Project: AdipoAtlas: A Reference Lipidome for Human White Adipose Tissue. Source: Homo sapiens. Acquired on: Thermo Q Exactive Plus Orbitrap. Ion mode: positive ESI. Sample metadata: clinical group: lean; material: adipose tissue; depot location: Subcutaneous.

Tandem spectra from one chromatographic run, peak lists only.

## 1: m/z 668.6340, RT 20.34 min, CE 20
59.0500 64
117.0915 49
175.1320 39
199.1336 100
199.2366 32
215.1275 47
218.9083 28
403.7064 34
533.6226 29
551.8326 34

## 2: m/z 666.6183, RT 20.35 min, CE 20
59.0501 100
60.0531 15
87.0445 16
117.0912 70
162.1226 11
163.1586 12
175.1326 25
233.1754 14
256.9901 11
311.2945 15
367.2812 14
466.3890 15
497.2696 19
498.2738 38
553.3331 72
554.3362 94
609.3982 17
610.4017 85

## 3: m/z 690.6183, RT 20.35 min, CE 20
57.0340 9
59.0500 42
73.0294 10
87.0448 15
117.0915 25
129.1025 78
130.1061 19
133.0865 13
155.0816 11
171.1381 25
175.1332 13
233.1758 12
314.7928 9
393.3481 75
394.3502 100
411.3575 36
412.3612 39
519.8344 9
604.0671 11

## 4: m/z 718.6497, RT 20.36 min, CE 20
57.0345 30
59.0501 100
87.0446 10
99.0811 16
101.0969 13
108.0866 14
115.0758 27
117.0910 49
133.0865 13
150.1277 8
157.1215 12
175.1335 32
204.1535 10
218.1361 8
233.1746 32
291.2167 11
336.3070 8
349.2595 15
577.5173 25

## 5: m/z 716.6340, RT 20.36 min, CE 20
59.0501 29
89.0605 11
101.0602 100
117.0913 23
129.1202 7
133.0863 25
150.8739 7
175.1324 7
177.1117 8
249.9438 8
263.9099 7
347.2395 8
410.7542 7
458.7610 9
575.5056 9

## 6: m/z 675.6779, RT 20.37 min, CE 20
57.0345 15
59.0501 100
60.0536 10
71.0709 94
71.0753 47
101.0965 12
115.0759 20
115.0871 50
117.0913 79
118.0944 12
131.0704 8
174.0978 8
175.1335 39
176.1369 11
233.1749 24
361.3176 9
379.3318 83
393.3454 11
397.3423 37
480.4228 10
502.8951 9

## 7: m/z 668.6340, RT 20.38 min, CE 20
59.0501 74
94.0856 21
119.1090 19
199.1331 100
215.1290 24
233.1737 32
369.3026 23

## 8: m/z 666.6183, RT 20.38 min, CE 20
59.0500 100
117.0916 53
133.0864 13
161.9558 9
175.1332 32
176.1359 10
199.0641 10
211.9496 9
217.1016 8
233.1754 15
293.8747 9
452.4081 12
497.2759 34
498.2746 24
538.6882 14
553.3375 53
554.3379 89
596.0448 10
609.3947 26
610.4004 84
660.5677 12

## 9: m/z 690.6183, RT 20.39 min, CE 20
57.0344 15
59.0500 64
73.0292 17
87.0453 10
93.8830 9
98.0811 10
115.0762 9
117.0913 30
129.1025 78
130.1060 20
132.9824 9
133.0864 14
144.9065 10
155.0822 13
171.1381 30
175.1337 11
177.1115 12
233.1737 13
251.9938 9
266.2544 11
375.3368 16
393.3484 87
394.3510 100
411.3574 49
412.3613 36
648.5538 10

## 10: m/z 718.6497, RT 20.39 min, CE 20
57.0345 21
59.0501 100
62.0175 9
87.0445 19
99.0809 9
101.0603 11
115.0758 19
117.0914 50
175.1329 36
233.1752 25
370.9449 7
386.1905 9
511.3181 8
577.5184 23
664.6786 10

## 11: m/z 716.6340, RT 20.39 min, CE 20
57.0346 7
59.0500 47
89.0604 20
101.0603 100
115.0753 9
117.0911 23
133.0864 17
159.1030 9
175.1334 16
233.1739 11
408.6951 7
487.2553 9
575.5015 13
607.8928 8
711.1154 8

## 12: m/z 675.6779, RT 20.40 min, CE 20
59.0500 100
115.0757 20
115.0869 48
117.0914 85
118.0945 16
128.0638 8
175.1326 32
176.1356 10
192.0390 8
233.1760 20
280.1747 9
300.9609 8
379.3308 72
393.3481 10
397.3430 36
492.3343 9
582.5855 9

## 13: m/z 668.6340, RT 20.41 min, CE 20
59.0502 15
71.0727 100
87.0449 6
115.0752 6
199.1333 24
215.1278 11
283.2651 8
311.2919 6
369.2971 7

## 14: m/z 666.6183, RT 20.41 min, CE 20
50.0377 11
59.0500 100
101.0964 18
115.0756 25
115.0850 12
117.0913 88
175.1327 30
233.1747 28
234.1771 14
377.4186 11
399.9614 12
496.2678 13
497.2730 34
498.2749 44
553.3387 62
554.3387 93
554.4143 15
609.3958 33
610.4023 97

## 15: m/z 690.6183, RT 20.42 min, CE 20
57.0344 13
59.0501 64
73.0293 14
88.9471 8
89.0605 14
115.0761 14
117.0912 41
129.1023 78
137.9208 8
171.1380 38
175.1325 15
189.8596 10
233.1752 17
276.9659 8
365.8742 8
376.3408 16
390.3828 12
393.3476 73
394.3501 100
411.3584 33
412.3615 43
612.4909 9
671.0479 9

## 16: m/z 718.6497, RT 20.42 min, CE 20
54.9586 7
59.0501 100
87.0448 10
101.0964 13
115.0673 10
115.0757 32
117.0912 51
118.0946 9
175.1328 42
233.1750 29
577.5177 32

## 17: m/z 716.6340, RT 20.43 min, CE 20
59.0499 34
77.9515 6
87.0449 13
89.0602 25
101.0603 100
115.0761 7
117.0912 19
133.0864 26
166.1280 7
175.1329 16
177.1123 11
190.2092 8
219.1187 7
463.7472 7
505.5754 8
530.5619 7
575.4980 10

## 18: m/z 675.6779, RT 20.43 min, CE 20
59.0500 100
89.0607 10
101.0961 10
115.0759 16
115.0870 58
117.0913 99
118.0950 15
175.1336 48
233.1761 11
244.7783 8
379.3317 65
397.3441 28
565.6670 9
611.6202 9

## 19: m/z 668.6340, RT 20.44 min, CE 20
59.0499 67
86.9984 24
97.1107 25
199.1331 100
215.1282 67
254.9169 25
409.3309 26

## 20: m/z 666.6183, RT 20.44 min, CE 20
57.0345 6
59.0500 55
71.0727 100
115.0754 10
117.0914 33
133.0856 7
175.1333 17
223.7768 6
233.1749 9
390.1272 6
497.2729 14
498.2764 16
553.3325 33
553.4083 7
554.3389 47
609.3992 20
610.3987 48

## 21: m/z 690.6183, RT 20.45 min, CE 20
55.9100 8
59.0501 47
73.0291 10
78.9895 8
115.0756 17
117.0914 32
129.1024 58
133.0862 15
155.0815 16
171.1381 34
175.1323 19
203.9112 7
233.1752 19
294.1311 9
376.3423 9
393.3470 81
394.3510 100
411.3586 24
412.3619 49
422.7037 9
464.2051 7
544.8646 9
644.9057 9
690.6202 16

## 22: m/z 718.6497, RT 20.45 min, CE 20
57.0344 17
59.0501 100
66.0993 6
87.0446 9
99.0810 9
101.0597 10
101.0965 11
108.0859 7
113.9111 6
115.0753 23
117.0913 51
133.0862 7
157.1225 11
175.1330 33
184.0736 7
204.1535 6
214.1258 8
233.1744 22
383.8376 6
577.5171 18

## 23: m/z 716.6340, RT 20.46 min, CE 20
59.0501 53
83.9000 7
89.0603 11
101.0601 100
117.0915 27
133.0861 13
175.1321 14
177.1130 11
233.1744 10
514.5477 9
575.5062 13

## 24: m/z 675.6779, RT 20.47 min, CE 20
59.0500 100
69.9090 8
115.0756 19
115.0869 67
117.0914 96
118.0943 12
129.1027 9
133.0857 8
175.1328 49
176.1359 8
233.1744 17
258.2815 9
379.3309 86
393.3487 10
397.3435 25
407.8775 11

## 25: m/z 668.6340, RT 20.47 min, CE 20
59.0501 77
117.0913 43
133.0860 36
199.1333 100
215.1287 39
233.1754 23
283.2633 37
369.2986 34

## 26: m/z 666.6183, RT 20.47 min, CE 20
57.0345 12
59.0500 100
99.0813 9
115.0757 23
117.0912 68
128.8438 9
175.1332 25
233.1748 20
497.2745 20
498.2773 35
552.3319 15
553.3339 49
554.3381 85
609.3968 15
610.4012 83

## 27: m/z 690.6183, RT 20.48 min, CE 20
59.0501 56
59.9497 9
70.9882 8
82.9414 7
87.0448 15
115.0754 22
117.0913 29
129.1025 66
130.1062 11
133.0864 11
149.8244 9
155.0820 10
171.1380 28
175.1333 22
315.9982 8
350.2718 10
393.3474 76
394.3512 100
411.3571 37
412.3616 40
426.0856 9
442.2000 10
690.6218 13

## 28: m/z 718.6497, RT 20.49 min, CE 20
57.0345 17
59.0500 100
60.0532 6
87.0448 16
89.0598 6
99.0809 16
108.0860 18
115.0758 26
117.0912 60
175.1328 32
233.1750 30
291.2184 6
413.7629 8
577.5183 21

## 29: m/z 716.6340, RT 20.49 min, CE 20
59.0501 28
73.0294 7
85.0723 5
89.0602 8
101.0602 100
102.0634 7
115.0762 7
117.0914 27
133.0862 13
175.1324 10
177.1122 12
252.1641 6
262.1934 6
532.6780 7
575.5019 8

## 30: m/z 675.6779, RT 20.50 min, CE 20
57.0344 6
59.0500 100
60.0535 8
87.0445 10
99.0808 8
115.0758 15
115.0869 53
117.0914 77
133.0857 8
142.8993 7
175.1331 43
233.1749 12
274.8869 6
310.0954 7
379.3322 56
393.3451 10
397.3414 28
564.7877 7
611.3632 8

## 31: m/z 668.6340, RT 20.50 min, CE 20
57.0294 21
59.0500 43
117.0911 48
160.1656 22
199.1326 100
215.1284 27
369.2990 30
431.8379 22

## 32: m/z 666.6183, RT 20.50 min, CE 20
59.0500 100
89.0601 9
108.0869 8
115.0760 9
117.0915 59
175.1329 32
233.1758 18
337.0559 9
466.3847 11
497.2695 33
498.2743 23
553.3379 54
554.3387 77
588.5643 8
609.3954 22
610.4011 64
642.4627 11

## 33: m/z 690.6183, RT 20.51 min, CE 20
57.0345 18
59.0500 65
71.0706 76
71.0751 60
87.0445 13
95.0326 11
99.1166 8
108.0866 13
115.0759 17
117.0916 32
129.1025 75
130.1059 17
133.0864 21
136.0608 11
155.0818 11
171.1381 32
172.1140 9
175.1323 28
233.1745 15
393.3470 100
394.3512 93
411.3580 34
412.3606 61
457.2848 9
518.8280 10
559.8946 9
690.6188 20

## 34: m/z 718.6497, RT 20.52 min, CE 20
57.0344 17
59.0500 100
87.0446 16
89.0607 6
99.0807 13
101.0601 11
101.0966 15
108.0863 13
115.0755 19
117.0911 57
127.0612 6
133.0856 9
135.1012 5
137.1071 7
157.1229 11
166.1273 10
169.8354 7
175.1333 36
184.0744 9
233.1752 36
291.2148 8
577.5180 20

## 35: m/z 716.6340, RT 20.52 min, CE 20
59.0500 42
87.8979 8
89.0603 12
101.0603 100
117.0913 31
133.0861 12
159.1016 6
175.1323 15
177.1123 8
204.1328 6
233.1747 14
575.5032 11

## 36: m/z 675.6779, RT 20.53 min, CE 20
57.0344 7
59.0501 100
83.0854 6
91.8856 5
112.8533 5
115.0755 8
115.0792 5
115.0867 42
117.0914 74
118.0949 11
175.1329 31
196.0241 5
200.1356 6
233.1747 18
357.8222 6
361.3214 9
362.3275 7
379.3315 56
397.3413 26
411.3590 10
463.9197 6
597.2290 6

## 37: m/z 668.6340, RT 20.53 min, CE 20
59.0500 67
115.0759 28
117.0912 67
175.1331 28
199.1331 100
215.1278 57
258.0404 19
311.2951 21
337.6930 20
459.4587 20
575.9946 23

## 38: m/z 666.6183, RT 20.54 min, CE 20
51.0114 7
59.0500 100
64.0600 6
86.0071 8
87.0451 9
115.0762 18
117.0911 51
175.1333 34
233.1750 21
269.3370 8
497.2729 28
498.2762 24
536.3939 8
545.5616 8
553.3371 46
554.3376 67
576.7601 8
607.9064 7
609.3971 15
610.4014 67

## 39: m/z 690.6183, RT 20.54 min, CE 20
57.0345 13
59.0500 55
68.0025 8
73.0291 18
87.0443 8
115.0756 13
117.0914 42
129.1025 60
130.1061 14
133.0861 12
171.1381 23
175.1331 13
210.9008 7
233.1744 18
262.2753 7
375.3365 11
393.3478 68
394.3508 100
411.3586 34
412.3600 46
540.5278 8
549.4833 10
690.6251 14

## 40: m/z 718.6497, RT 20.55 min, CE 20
57.0344 19
59.0501 100
71.0728 85
79.9410 5
81.0698 5
87.0447 7
99.0810 11
101.0964 11
108.0861 17
115.0756 22
117.0914 49
133.0860 8
137.1074 6
157.1228 7
159.1383 7
175.1325 36
233.1745 23
291.2155 8
322.6602 5
326.9973 6
353.9384 5
555.2737 5
577.5207 25

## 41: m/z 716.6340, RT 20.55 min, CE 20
57.0343 5
59.0501 48
62.0930 6
89.0603 16
101.0602 100
101.0965 8
103.0756 7
115.0759 10
117.0915 28
133.0859 24
175.1324 14
177.1125 11
233.1734 7
471.9536 6
575.5065 9

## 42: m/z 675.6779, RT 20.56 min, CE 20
57.0344 10
59.0501 100
101.0968 7
115.0758 16
115.0870 56
117.0914 70
118.0948 13
133.0863 7
175.1330 30
233.1753 22
257.9577 5
265.2522 6
340.3557 6
345.7804 7
379.3320 59
393.3466 7
397.3437 24
411.3560 7
667.9394 9

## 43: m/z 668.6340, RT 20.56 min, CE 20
59.0502 75
87.0447 33
117.0915 49
199.1335 100
215.1277 41
233.1747 28
283.2639 28
302.8780 20
369.3008 27
503.0708 23
556.3547 23
597.3996 22

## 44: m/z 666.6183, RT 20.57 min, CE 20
57.0344 6
59.0500 100
101.0962 8
115.0759 9
117.0914 67
175.1326 30
233.1759 14
311.2934 9
370.3162 7
384.1819 8
497.2732 19
498.2740 21
553.2624 7
553.3352 46
554.3376 43
609.3973 14
610.4031 64
625.0867 8

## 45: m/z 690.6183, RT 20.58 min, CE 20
54.0208 8
57.0345 14
59.0501 71
73.0291 9
87.0448 11
89.0604 15
101.0969 9
110.0637 7
115.0759 21
117.0915 39
129.1024 82
133.0864 8
155.0819 9
171.1383 30
175.1331 26
233.1750 20
376.3368 9
393.3462 70
394.3500 100
411.3578 24
412.3596 35
690.6159 9

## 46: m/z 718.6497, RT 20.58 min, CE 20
57.0344 23
59.0501 100
87.0447 9
89.0606 5
99.0810 11
101.0602 8
101.0969 11
108.0867 9
115.0754 21
117.0913 57
133.0858 7
137.1067 5
157.1223 7
175.1329 38
177.1120 5
233.1749 31
291.2152 8
324.9661 5
349.2555 5
419.2431 4
463.8692 6
552.2146 5
577.5237 22

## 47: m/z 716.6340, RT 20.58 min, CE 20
57.0344 7
59.0500 38
64.8862 6
71.0728 100
89.0604 10
94.0635 5
101.0602 73
117.0913 15
133.0861 17
175.1331 10
177.1122 16
207.9003 6
242.2729 7
291.2171 6
459.2278 6
575.5016 8

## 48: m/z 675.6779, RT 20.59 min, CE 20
57.0341 10
59.0500 100
60.0534 12
111.9461 6
115.0755 12
115.0872 37
117.0914 88
118.0949 11
153.9767 6
175.1333 36
176.1359 6
177.1129 7
198.8926 6
224.9522 7
233.1743 15
284.9722 6
379.3309 60
393.3477 7
396.7442 6
397.3419 28
411.3620 9
551.7548 6
584.2804 6

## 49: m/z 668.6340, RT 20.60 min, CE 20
59.0501 100
108.0859 27
199.1334 79
215.1273 71
227.1999 32
250.9333 26
311.2894 28
331.2122 22
369.3028 31

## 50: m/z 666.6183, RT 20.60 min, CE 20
57.0345 13
59.0500 100
60.0533 7
73.0292 7
117.0913 64
165.2056 7
175.1328 37
197.1296 8
233.1748 23
364.2602 8
367.3339 7
415.3337 7
451.5304 7
466.3903 8
494.2800 8
496.2719 9
497.2722 28
498.2770 28
500.8468 7
552.3395 8
553.3356 33
554.3381 67
609.4016 9
610.4014 85
637.1003 8

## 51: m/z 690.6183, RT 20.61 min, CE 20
53.9349 8
59.0500 78
87.0447 15
101.0968 11
108.0863 9
115.0757 14
116.0467 8
117.0913 43
129.1025 70
130.1060 10
171.1382 31
175.1332 26
208.2395 8
233.1753 25
289.9962 9
376.3404 14
393.3470 77
394.3504 100
411.3584 30
412.3598 59
